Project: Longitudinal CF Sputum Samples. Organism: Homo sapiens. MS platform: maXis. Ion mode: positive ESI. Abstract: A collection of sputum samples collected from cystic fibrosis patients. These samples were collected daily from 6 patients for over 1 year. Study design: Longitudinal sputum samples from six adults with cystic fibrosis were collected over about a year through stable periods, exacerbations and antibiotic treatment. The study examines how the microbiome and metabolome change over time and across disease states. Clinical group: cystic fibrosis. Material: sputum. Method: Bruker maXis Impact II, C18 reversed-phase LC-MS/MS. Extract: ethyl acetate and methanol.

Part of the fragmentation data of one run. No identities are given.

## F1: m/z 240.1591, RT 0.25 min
data:
  79.0597: 7
  91.0580: 47
  92.0583: 6
  93.0736: 29
  94.0674: 8
  103.0571: 50
  104.0578: 5
  105.0640: 6
  107.0521: 12
  117.0617: 11
  118.0662: 12
  119.0538: 6
  119.0729: 11
  120.0830: 23
  121.0674: 99
  122.0709: 8
  130.0664: 39
  131.0487: 14
  131.0708: 7
  133.0542: 80
  134.0577: 15
  135.0665: 5
  147.0728: 6
  148.0770: 100
  149.0793: 17

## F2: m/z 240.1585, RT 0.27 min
data:
  81.0363: 7
  90.0510: 3
  91.0587: 43
  93.0722: 13
  94.0749: 5
  103.0567: 30
  104.0516: 5
  105.0615: 5
  106.0694: 6
  107.0533: 6
  117.0607: 6
  119.0740: 10
  120.0812: 21
  121.0666: 87
  122.0708: 13
  128.0509: 4
  130.0673: 49
  131.0557: 7
  131.0686: 8
  133.0535: 77
  134.0580: 13
  135.0659: 9
  136.0755: 7
  146.0638: 8
  147.0658: 8
  148.0772: 100
  149.0763: 7

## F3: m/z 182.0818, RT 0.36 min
data:
  77.0411: 5
  91.0579: 100
  92.0615: 10
  94.0440: 6
  95.0516: 18
  107.0514: 53
  118.0697: 5
  119.0509: 17
  123.0456: 15
  136.0777: 13

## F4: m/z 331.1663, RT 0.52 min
data:
  86.1015: 3
  103.0561: 12
  107.0556: 4
  120.0829: 100
  121.0855: 12
  149.0622: 8
  166.0865: 10
  185.0906: 3

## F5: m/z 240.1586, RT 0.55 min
data:
  79.0583: 2
  80.0545: 6
  91.0578: 34
  92.0630: 3
  93.0723: 10
  94.0730: 3
  103.0581: 21
  104.0598: 4
  105.0596: 5
  106.0677: 7
  107.0514: 4
  117.0612: 4
  118.0667: 15
  120.0574: 4
  120.0828: 23
  121.0666: 55
  122.0699: 8
  130.0670: 47
  131.0514: 11
  131.0707: 5
  133.0543: 52
  134.0596: 7
  135.0695: 4
  136.0765: 4
  146.0626: 7
  147.0691: 4
  148.0769: 100
  148.1106: 3
  149.0804: 12

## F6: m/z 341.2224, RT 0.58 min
data:
  84.0855: 5
  110.0736: 100
  111.0755: 9
  120.0810: 20
  129.1028: 11
  130.0866: 13
  147.1136: 6
  155.0903: 5
  162.0899: 5
  165.1389: 5
  166.0614: 6
  169.1374: 8
  175.1464: 6
  183.1529: 9
  185.0998: 5
  185.1297: 19
  191.1152: 6
  207.1103: 11
  212.1428: 8
  215.1424: 14
  229.1540: 6
  235.1222: 7
  236.1752: 6
  239.1377: 5
  253.1662: 6
  267.1608: 7
  272.1349: 5
  274.2076: 9
  276.1671: 12
  277.1411: 6
  280.1610: 34
  284.1973: 9
  297.1908: 11
  310.7253: 6
  315.1989: 16
  324.1420: 5

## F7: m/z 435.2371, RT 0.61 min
data:
  86.1006: 11
  101.0732: 10
  110.0764: 9
  113.0745: 10
  118.0904: 9
  129.1037: 20
  132.1029: 10
  136.0733: 9
  140.0732: 22
  146.0612: 12
  147.1108: 15
  159.0834: 12
  173.0914: 16
  183.1127: 10
  183.1511: 12
  185.0935: 15
  187.1071: 14
  188.0701: 83
  189.0748: 18
  201.0892: 12
  203.1023: 100
  205.0956: 21
  215.1421: 17
  226.1534: 10
  229.1502: 11
  231.0970: 66
  231.1691: 9
  243.1326: 11
  244.1633: 46
  249.0966: 10
  249.1582: 9
  302.1347: 14
  325.1868: 30
  341.1819: 14
  358.2054: 28
  396.2206: 18

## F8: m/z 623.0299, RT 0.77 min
data:
  433.0848: 26
  455.9853: 44
  475.9837: 29
  477.9891: 29
  540.0048: 100
  541.0320: 27
  558.0181: 25
  623.0366: 96

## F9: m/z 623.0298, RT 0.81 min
data:
  203.0961: 16
  413.9758: 27
  477.9869: 33
  540.0064: 66
  558.0140: 44
  623.0269: 100

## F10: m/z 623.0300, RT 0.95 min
data:
  393.9689: 17
  455.9858: 18
  475.9893: 26
  477.9889: 31
  540.0042: 100
  558.0075: 32
  623.0302: 66

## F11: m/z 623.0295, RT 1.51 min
data:
  166.0892: 14
  172.0847: 17
  184.0694: 21
  185.0750: 14
  221.0811: 24
  228.9110: 15
  278.8546: 21
  290.9185: 22
  294.9969: 13
  296.8701: 18
  302.8332: 14
  308.9773: 13
  327.9700: 16
  351.9566: 27
  353.9559: 31
  368.9839: 13
  393.9744: 21
  415.0887: 17
  415.9721: 13
  416.9780: 13
  435.9778: 21
  436.0442: 16
  454.5563: 20
  475.9840: 27
  477.0061: 20
  477.9813: 41
  478.9922: 15
  518.0729: 23
  527.8354: 14
  532.9365: 13
  540.0044: 100
  540.3244: 20
  541.0183: 13
  558.0128: 38
  602.0287: 13
  623.0389: 100

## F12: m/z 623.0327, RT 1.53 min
data:
  122.9908: 12
  125.9956: 18
  203.9872: 12
  269.9342: 13
  274.9270: 12
  275.1046: 18
  291.9240: 11
  316.9324: 12
  333.9474: 13
  346.1224: 11
  351.9727: 10
  358.9354: 11
  373.0139: 11
  393.9620: 35
  394.0398: 10
  401.1461: 14
  403.7842: 13
  413.9462: 12
  413.9736: 14
  415.9732: 23
  455.9791: 18
  457.9792: 18
  462.9196: 13
  475.9928: 17
  476.0303: 12
  477.1109: 13
  477.9810: 23
  494.0842: 13
  502.4782: 13
  506.0149: 12
  540.0010: 100
  541.0035: 11
  553.8993: 12
  558.0147: 26
  559.0168: 12
  623.0280: 100

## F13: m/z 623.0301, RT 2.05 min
data:
  175.0355: 11
  227.9296: 8
  245.9312: 9
  250.9825: 12
  267.1497: 9
  269.9298: 9
  269.9965: 11
  270.9830: 12
  284.8429: 10
  337.1064: 10
  342.9608: 10
  372.8693: 9
  376.1504: 9
  380.1545: 10
  381.1273: 11
  393.9700: 19
  396.8786: 8
  397.1831: 9
  409.1722: 11
  413.9759: 11
  414.9587: 9
  415.9853: 29
  417.0935: 10
  421.8976: 11
  428.2144: 9
  440.9832: 13
  455.9907: 14
  456.9775: 9
  457.9951: 13
  467.0093: 9
  475.9868: 26
  540.0000: 100
  541.0054: 12
  558.0261: 24
  602.0122: 9
  623.0286: 87

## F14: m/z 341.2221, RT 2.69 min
data:
  84.0845: 12
  86.0983: 4
  93.0481: 23
  110.0732: 100
  110.1024: 5
  111.0738: 8
  143.1256: 8
  148.0554: 4
  159.0940: 6
  168.1149: 4
  183.8482: 4
  184.1080: 7
  185.1283: 14
  191.1171: 4
  209.1328: 6
  210.0844: 5
  211.1306: 5
  212.1431: 6
  226.1185: 6
  227.1373: 5
  228.2040: 8
  229.1530: 5
  236.1751: 7
  263.1779: 10
  276.1696: 14
  280.1624: 39
  281.1732: 7
  284.1993: 10
  285.1854: 4
  297.1990: 9
  298.1938: 4
  307.2324: 4
  315.2009: 11
  319.7141: 8
  320.7166: 4
  324.8477: 4

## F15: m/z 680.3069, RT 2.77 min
data:
  110.0749: 58
  153.9995: 20
  181.0566: 16
  185.0906: 26
  187.1072: 29
  209.1143: 16
  213.0795: 45
  213.1014: 20
  227.1016: 28
  230.1188: 26
  231.1562: 17
  240.1334: 22
  249.1243: 16
  257.1595: 18
  263.1113: 20
  309.1115: 15
  320.1693: 34
  332.1386: 81
  339.1483: 18
  342.1732: 19
  348.1653: 100
  349.1669: 34
  355.7063: 17
  390.1272: 16
  428.2567: 16
  440.9796: 18
  469.2017: 28
  493.6502: 19
  496.1637: 16
  517.2190: 16
  543.1289: 18
  560.2488: 34
  562.2135: 21
  657.1349: 20
  678.3483: 21
  680.3061: 36

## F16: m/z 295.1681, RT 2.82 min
data:
  83.0573: 8
  84.0844: 10
  86.0986: 19
  104.0546: 10
  106.0549: 7
  110.0785: 13
  112.0412: 6
  119.0548: 10
  120.0825: 22
  121.0858: 7
  129.1017: 31
  136.0764: 100
  137.0793: 15
  141.1033: 8
  142.1340: 7
  147.1152: 33
  157.1083: 12
  167.1187: 7
  169.1346: 15
  171.0636: 12
  173.0909: 10
  173.1296: 10
  179.0940: 11
  187.1432: 44
  197.0986: 11
  197.1447: 8
  208.0710: 7
  208.1167: 7
  212.1472: 7
  216.0213: 7
  221.1095: 8
  222.1163: 7
  230.1255: 7
  244.1652: 32
  252.0147: 7
  286.0593: 8

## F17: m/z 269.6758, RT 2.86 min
data:
  83.0675: 12
  84.0667: 8
  85.0782: 7
  88.0829: 8
  93.0492: 20
  96.0897: 9
  110.0741: 100
  112.0874: 18
  112.1203: 7
  113.0717: 9
  120.0827: 20
  123.0566: 23
  125.0334: 8
  127.0902: 9
  131.1183: 7
  132.1020: 7
  134.0866: 7
  137.0836: 8
  138.0609: 7
  139.0739: 10
  139.0992: 7
  140.0805: 8
  162.0662: 7
  165.0885: 7
  174.1026: 8
  175.1199: 17
  190.0968: 11
  190.1283: 7
  205.1121: 13
  207.1288: 8
  225.0591: 12
  225.1710: 13
  233.1386: 7
  235.1171: 12
  250.1499: 7
  252.0858: 7

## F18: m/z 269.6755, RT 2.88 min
data:
  82.0593: 8
  93.0463: 9
  110.0257: 7
  110.0750: 100
  110.1237: 8
  111.0771: 17
  112.0895: 16
  113.0872: 6
  115.0577: 7
  120.0608: 8
  120.0807: 17
  129.1025: 6
  133.1182: 7
  136.0864: 6
  139.1058: 7
  161.1080: 8
  165.0749: 6
  169.1044: 7
  175.1196: 22
  179.0946: 7
  185.1012: 12
  190.1307: 6
  195.0237: 7
  195.0810: 7
  203.0907: 8
  205.1150: 10
  206.1024: 6
  207.1103: 8
  213.1283: 7
  214.1211: 6
  220.1197: 7
  225.1692: 11
  231.1038: 7
  234.1331: 6
  245.1905: 6
  256.0872: 6

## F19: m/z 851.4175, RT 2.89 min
data:
  112.0549: 8
  186.0866: 8
  190.1320: 6
  227.1098: 11
  244.1649: 24
  263.1484: 8
  300.1259: 7
  320.1763: 7
  346.1208: 10
  413.2586: 7
  452.1873: 7
  461.2126: 7
  463.2016: 8
  481.2051: 8
  502.2493: 8
  504.5692: 7
  509.1772: 14
  509.7540: 7
  510.2154: 8
  511.2454: 7
  552.8013: 7
  568.2309: 8
  602.7198: 7
  607.1638: 7
  608.2483: 12
  608.3043: 8
  627.3113: 7
  671.2017: 7
  682.3418: 12
  718.3191: 9
  723.2191: 7
  756.7394: 7
  807.9915: 14
  820.2978: 7
  849.4123: 24
  851.4141: 100

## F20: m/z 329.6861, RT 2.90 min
data:
  84.0493: 7
  84.0846: 26
  86.0985: 8
  110.0756: 16
  112.1161: 6
  116.0714: 8
  120.0842: 42
  129.1041: 8
  130.0529: 5
  130.0955: 8
  132.1062: 6
  149.0616: 16
  156.0768: 20
  169.1345: 9
  173.1288: 8
  180.1157: 5
  181.0960: 8
  183.1086: 4
  184.0717: 5
  197.1288: 8
  209.0919: 17
  215.1399: 11
  215.1816: 6
  226.1221: 6
  226.1551: 5
  229.1558: 14
  240.1450: 42
  241.1446: 8
  244.1675: 10
  245.1263: 5
  251.1155: 9
  251.1556: 5
  268.1396: 100
  269.1441: 12
  276.1754: 5
  329.6853: 13

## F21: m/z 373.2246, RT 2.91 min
data:
  84.0869: 30
  86.0995: 10
  101.1057: 8
  110.0736: 12
  129.1049: 100
  132.1039: 12
  139.0891: 8
  141.1016: 8
  143.0823: 9
  156.1008: 20
  172.1143: 8
  173.1273: 32
  181.0622: 11
  183.1142: 11
  186.1229: 12
  195.0785: 14
  197.1280: 17
  201.1235: 88
  202.1220: 18
  213.0845: 11
  213.1212: 12
  215.1415: 18
  229.1615: 10
  230.1498: 9
  237.1320: 8
  240.1339: 48
  242.1459: 10
  243.1672: 8
  258.1408: 12
  260.1911: 30
  261.1962: 8
  263.1309: 10
  268.1005: 9
  286.1395: 8
  315.7085: 8
  371.2329: 14

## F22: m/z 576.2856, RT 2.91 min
data:
  110.0758: 11
  113.0754: 6
  129.1047: 6
  138.0644: 5
  145.0449: 7
  147.1164: 5
  183.1295: 5
  203.1017: 5
  215.1393: 7
  217.0796: 7
  217.1175: 7
  229.1214: 7
  229.1503: 5
  231.0936: 6
  234.1443: 10
  235.1187: 6
  316.1190: 5
  320.1755: 7
  321.1675: 12
  336.1418: 6
  348.1654: 31
  349.1671: 13
  360.1039: 6
  414.2694: 6
  416.6621: 5
  428.1977: 8
  451.2021: 5
  457.1998: 6
  471.2327: 8
  486.2042: 5
  539.1923: 7
  554.2721: 5
  566.2704: 5
  574.2903: 10
  574.3194: 7
  576.2839: 100

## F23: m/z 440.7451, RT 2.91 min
data:
  84.0823: 16
  110.0739: 46
  116.0744: 24
  129.1046: 100
  136.0749: 15
  143.1162: 16
  167.0929: 28
  173.1304: 22
  185.0989: 19
  195.0896: 25
  197.1285: 18
  201.1198: 22
  213.0856: 30
  215.1356: 26
  224.1738: 16
  229.1506: 38
  233.1503: 16
  308.1690: 49
  312.1242: 15
  312.1612: 18
  314.1346: 43
  316.1587: 27
  324.6810: 18
  353.1958: 19
  353.6852: 16
  375.7031: 16
  384.2067: 20
  404.7230: 17
  407.1692: 17
  408.2720: 24
  419.2310: 23
  427.2184: 30
  431.7407: 16
  432.7362: 25
  436.2702: 66
  440.7446: 50

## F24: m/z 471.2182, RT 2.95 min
data:
  84.0856: 8
  86.1022: 11
  87.0580: 7
  110.0754: 7
  129.0671: 6
  129.1041: 14
  132.1030: 11
  136.0787: 13
  143.0455: 6
  159.0804: 6
  171.1148: 6
  178.1373: 6
  185.0564: 16
  197.1275: 8
  201.1233: 10
  203.0665: 5
  212.1026: 37
  215.1365: 16
  216.0954: 6
  227.0700: 6
  229.1537: 26
  230.1550: 10
  231.0615: 20
  231.1724: 9
  244.0932: 10
  245.0786: 6
  256.1288: 100
  257.1300: 12
  273.1544: 25
  325.1861: 9
  339.1696: 6
  345.1046: 13
  425.1374: 6
  452.1446: 7
  468.2039: 7
  469.1741: 6

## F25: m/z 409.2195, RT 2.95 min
data:
  86.0995: 19
  102.0567: 12
  110.0780: 14
  120.0806: 9
  129.1039: 48
  132.1054: 10
  136.0782: 12
  141.1017: 11
  145.0984: 35
  159.0980: 14
  165.0529: 9
  167.0851: 10
  170.0570: 10
  173.0933: 11
  181.0561: 9
  182.0899: 13
  183.0803: 9
  183.1136: 11
  201.1235: 100
  202.1247: 9
  226.1170: 11
  229.1203: 11
  229.1548: 30
  240.1344: 20
  241.1277: 9
  251.1084: 12
  258.1443: 9
  260.1160: 13
  272.1339: 13
  281.1473: 10
  286.1472: 12
  288.0531: 11
  336.6848: 19
  357.2438: 10
  376.1980: 9
  386.1774: 37

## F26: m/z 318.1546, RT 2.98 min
data:
  83.0652: 17
  84.0845: 16
  86.0991: 23
  98.0281: 16
  110.0754: 78
  113.0736: 20
  120.0830: 43
  125.1089: 15
  129.1048: 100
  130.1091: 16
  132.1045: 23
  136.0747: 19
  137.0867: 14
  143.1211: 13
  155.0970: 16
  158.1116: 14
  159.1131: 12
  164.1270: 13
  171.0935: 14
  173.1281: 36
  177.0222: 14
  183.1517: 20
  188.0737: 15
  199.1099: 15
  201.1154: 14
  209.1431: 16
  217.0826: 14
  235.1176: 26
  237.1297: 17
  260.1962: 18
  272.1423: 16
  277.1354: 16
  286.1581: 13
  289.1042: 39
  303.1483: 13
  312.1786: 15

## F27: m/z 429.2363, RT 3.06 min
data:
  120.0829: 12
  129.1034: 20
  147.1105: 7
  153.0650: 8
  157.1371: 20
  166.0887: 8
  173.1283: 22
  182.0872: 14
  185.1274: 9
  187.1061: 14
  187.1455: 12
  189.1234: 12
  199.1816: 8
  201.0953: 7
  201.1233: 51
  215.1367: 42
  216.1378: 19
  226.1555: 10
  228.1366: 7
  229.1164: 11
  229.1543: 100
  230.1610: 18
  231.0990: 8
  231.1590: 7
  243.1374: 11
  255.1138: 7
  270.1757: 8
  274.1597: 7
  275.1351: 9
  312.1915: 14
  328.1778: 7
  344.1578: 8
  370.1681: 8
  383.2682: 7
  386.6703: 8
  391.7036: 8

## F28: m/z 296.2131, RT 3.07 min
data:
  84.0840: 12
  85.0684: 9
  86.0983: 9
  95.0886: 15
  98.0614: 13
  98.0995: 21
  113.0600: 9
  114.0695: 15
  116.0729: 73
  116.1113: 15
  119.0837: 9
  120.0844: 35
  121.1009: 10
  123.1202: 12
  137.1323: 12
  141.1267: 18
  149.0971: 9
  151.0796: 11
  158.1178: 100
  159.1182: 13
  169.1234: 9
  174.1462: 9
  179.1439: 11
  186.1470: 13
  198.1852: 23
  200.1634: 18
  207.1385: 12
  210.1922: 9
  216.1583: 11
  225.1515: 11
  238.1705: 16
  244.1929: 9
  253.1212: 13
  274.1946: 10
  282.2022: 8
  296.2126: 45

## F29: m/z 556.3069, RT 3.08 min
data:
  86.1003: 30
  101.0747: 12
  110.0723: 35
  115.0889: 13
  120.0840: 14
  132.1027: 13
  136.0795: 35
  141.1016: 14
  166.0887: 25
  169.0618: 17
  173.0899: 13
  183.1168: 16
  184.1081: 13
  185.0928: 15
  186.1217: 15
  197.1269: 16
  199.0963: 16
  201.1225: 15
  203.0655: 13
  203.1264: 13
  212.1050: 28
  213.0919: 32
  214.1191: 51
  215.1358: 19
  226.0710: 13
  226.1121: 13
  229.1272: 13
  230.1134: 100
  231.0963: 16
  231.1131: 20
  253.0991: 12
  311.1341: 15
  332.1695: 18
  338.1183: 16
  386.2291: 18
  418.6986: 13

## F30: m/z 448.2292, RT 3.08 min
data:
  86.1016: 23
  104.0552: 14
  110.0724: 12
  116.0721: 15
  120.0836: 53
  129.1042: 17
  132.1067: 22
  156.1037: 11
  157.1368: 13
  173.1290: 31
  187.1119: 14
  187.1433: 22
  195.1113: 14
  199.1794: 12
  201.1246: 34
  202.0856: 12
  203.1027: 100
  213.1080: 12
  215.1406: 26
  217.0851: 17
  219.1327: 18
  229.1210: 18
  229.1562: 15
  234.1253: 14
  243.1343: 24
  244.1390: 13
  263.1388: 11
  279.1329: 13
  299.1704: 15
  305.1124: 12
  308.1592: 11
  339.1884: 11
  346.1404: 11
  384.2012: 13
  392.2229: 13
  402.7341: 11

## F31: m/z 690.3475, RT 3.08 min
data:
  129.1052: 15
  136.0778: 14
  143.0769: 11
  150.0614: 12
  171.1132: 13
  173.1298: 15
  185.0906: 26
  185.1305: 33
  186.0883: 11
  189.0869: 17
  190.0561: 12
  201.1256: 17
  215.1356: 22
  219.0765: 12
  230.1135: 13
  233.0916: 13
  243.1415: 13
  251.1083: 41
  256.1243: 16
  256.1693: 13
  265.1331: 13
  268.1270: 21
  304.1491: 16
  343.1363: 12
  357.1753: 12
  357.2160: 16
  387.2209: 11
  399.1643: 13
  435.1897: 100
  436.1911: 23
  444.7526: 11
  451.2628: 16
  506.2243: 40
  525.2802: 12
  599.2897: 15
  688.3541: 16

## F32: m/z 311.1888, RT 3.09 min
data:
  82.0665: 5
  84.0852: 18
  86.1016: 14
  93.0453: 5
  110.0742: 66
  111.0888: 5
  120.0816: 27
  129.1032: 12
  130.0668: 5
  136.0869: 9
  138.0653: 8
  139.0850: 5
  147.1188: 5
  153.9981: 5
  157.1366: 15
  160.0601: 5
  162.1010: 10
  164.0799: 5
  166.0587: 6
  174.0706: 4
  175.0915: 5
  181.1069: 33
  207.1220: 37
  209.1037: 27
  211.0894: 4
  217.1077: 6
  226.1125: 6
  235.1196: 100
  236.1248: 20
  237.0919: 8
  240.1318: 6
  243.0989: 5
  249.1512: 5
  257.1709: 4
  269.1589: 5
  304.1743: 6

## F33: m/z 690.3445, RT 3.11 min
data:
  150.0582: 18
  157.1329: 16
  185.0918: 31
  185.1289: 21
  201.1255: 14
  203.1184: 14
  212.1092: 12
  215.1452: 15
  222.1227: 14
  226.1156: 12
  229.1536: 11
  232.1216: 12
  233.1027: 12
  233.1437: 12
  251.1051: 38
  268.1348: 20
  294.1341: 11
  298.1735: 11
  329.1734: 13
  338.1366: 14
  339.1658: 18
  344.1779: 14
  357.1763: 15
  387.2186: 23
  414.1606: 13
  417.1796: 21
  423.2310: 12
  435.1855: 100
  436.1945: 17
  506.2310: 24
  507.2326: 12
  543.2720: 11
  674.2923: 11
  688.3729: 19
  688.4259: 16
  690.3458: 36

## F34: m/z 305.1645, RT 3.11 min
data:
  84.0849: 33
  86.1006: 15
  110.0713: 11
  112.0901: 7
  120.0826: 45
  126.0935: 8
  127.0571: 7
  129.1040: 100
  130.1085: 7
  132.0852: 11
  133.0841: 8
  136.0765: 9
  139.0896: 9
  144.0841: 10
  146.0253: 11
  159.0923: 19
  166.0591: 13
  166.0843: 11
  170.0641: 12
  173.1296: 32
  178.1382: 8
  184.1091: 24
  188.0708: 26
  195.1102: 7
  197.1198: 8
  201.1276: 9
  208.1069: 15
  209.0936: 26
  209.1388: 9
  210.0929: 19
  213.1096: 7
  220.1110: 10
  226.1191: 36
  227.1089: 9
  277.1635: 7
  294.1951: 7

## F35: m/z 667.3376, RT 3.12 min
data:
  129.1048: 8
  136.0752: 5
  143.1159: 7
  150.0670: 6
  156.1047: 6
  172.0680: 4
  184.0809: 5
  197.1244: 5
  213.0846: 14
  215.1390: 19
  216.1381: 5
  227.1104: 5
  229.1166: 9
  229.1503: 10
  230.1128: 100
  231.1163: 18
  240.1144: 6
  242.1128: 7
  249.0921: 4
  252.0928: 4
  278.1266: 4
  297.1543: 45
  298.1573: 10
  325.1478: 53
  343.1937: 12
  358.1680: 5
  384.1682: 4
  387.1663: 4
  417.6916: 5
  426.3111: 4
  438.2387: 8
  440.2560: 4
  517.2556: 4
  633.2800: 4
  665.2889: 7
  665.3381: 8

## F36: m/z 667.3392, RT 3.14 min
data:
  86.1029: 4
  102.0579: 5
  129.1030: 6
  136.0788: 4
  141.1016: 4
  143.1189: 5
  183.1533: 4
  186.1250: 5
  187.0788: 4
  211.1427: 7
  212.1007: 6
  213.0880: 10
  215.1379: 7
  229.1546: 5
  230.1131: 100
  231.1156: 10
  243.1300: 4
  279.1470: 4
  297.1546: 47
  298.1536: 6
  301.1358: 4
  325.1511: 29
  326.1494: 6
  343.1936: 15
  388.1960: 4
  410.2354: 6
  438.2353: 8
  439.2274: 5
  440.2094: 4
  464.1867: 4
  481.2213: 5
  535.2125: 4
  551.7670: 4
  554.2457: 4
  664.3477: 7
  665.2902: 5

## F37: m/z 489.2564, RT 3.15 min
data:
  83.0656: 14
  86.0991: 16
  110.0725: 14
  120.0821: 35
  129.1050: 52
  132.1045: 44
  143.1234: 16
  156.0756: 15
  183.1133: 16
  187.1042: 16
  197.1283: 28
  201.1234: 100
  211.1517: 15
  215.1117: 19
  215.1358: 51
  226.1171: 22
  229.1187: 58
  229.1541: 26
  230.1158: 24
  231.1007: 29
  242.1475: 42
  243.1327: 71
  244.0865: 23
  244.1363: 26
  245.0828: 18
  246.1461: 17
  247.1289: 14
  259.0965: 23
  260.1570: 19
  260.1957: 39
  261.1429: 32
  263.1405: 30
  358.1578: 14
  359.1559: 16
  372.1907: 15
  486.2769: 19

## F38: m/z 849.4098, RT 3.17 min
data:
  110.0714: 4
  217.0898: 3
  229.1568: 5
  242.1530: 3
  272.1595: 4
  320.1721: 5
  348.1652: 14
  376.2030: 3
  445.2249: 3
  479.1779: 3
  488.2527: 3
  490.2220: 3
  493.2757: 4
  499.7780: 3
  502.2490: 19
  503.2589: 5
  504.2488: 3
  510.3109: 3
  516.2971: 3
  519.3104: 2
  560.2723: 3
  566.2532: 3
  571.2410: 4
  596.3589: 3
  621.2834: 3
  639.3070: 3
  643.2636: 3
  661.3022: 7
  667.3474: 3
  699.2964: 3
  719.3074: 4
  739.3661: 3
  807.9951: 4
  814.9088: 3
  846.4113: 3
  849.4065: 100

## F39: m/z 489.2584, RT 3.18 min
data:
  84.0855: 9
  101.0747: 21
  110.0742: 12
  120.0826: 11
  129.1062: 17
  132.0791: 10
  132.1069: 13
  146.1213: 9
  159.0905: 15
  166.0861: 14
  187.1096: 20
  197.1320: 23
  201.1229: 87
  211.1078: 21
  215.1369: 36
  216.0985: 9
  217.0841: 11
  225.1205: 9
  229.1190: 58
  229.1551: 30
  230.0766: 11
  230.1182: 18
  231.0786: 9
  242.1489: 29
  243.1320: 61
  244.0873: 9
  244.1358: 9
  245.0748: 34
  246.1776: 14
  247.1229: 26
  249.1271: 12
  260.1593: 24
  260.2024: 14
  263.1383: 100
  279.1326: 9
  358.1669: 24

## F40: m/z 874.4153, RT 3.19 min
data:
  189.1245: 4
  213.0884: 5
  230.1161: 3
  263.1003: 3
  273.1103: 4
  284.1224: 14
  285.1274: 4
  286.1336: 3
  342.1583: 3
  357.1692: 3
  373.1677: 5
  383.1881: 6
  401.2011: 100
  402.2014: 21
  428.2130: 3
  438.1933: 4
  456.2020: 19
  457.2054: 4
  474.2190: 10
  474.2570: 4
  488.2536: 4
  502.2456: 20
  553.2571: 4
  589.2740: 3
  739.3019: 3
  739.3570: 5
  740.3503: 5
  757.3337: 9
  758.3442: 3
  838.3959: 5
  839.4021: 4
  856.4231: 4
  871.4005: 4
  871.4433: 4
  872.3961: 5
  874.4146: 45
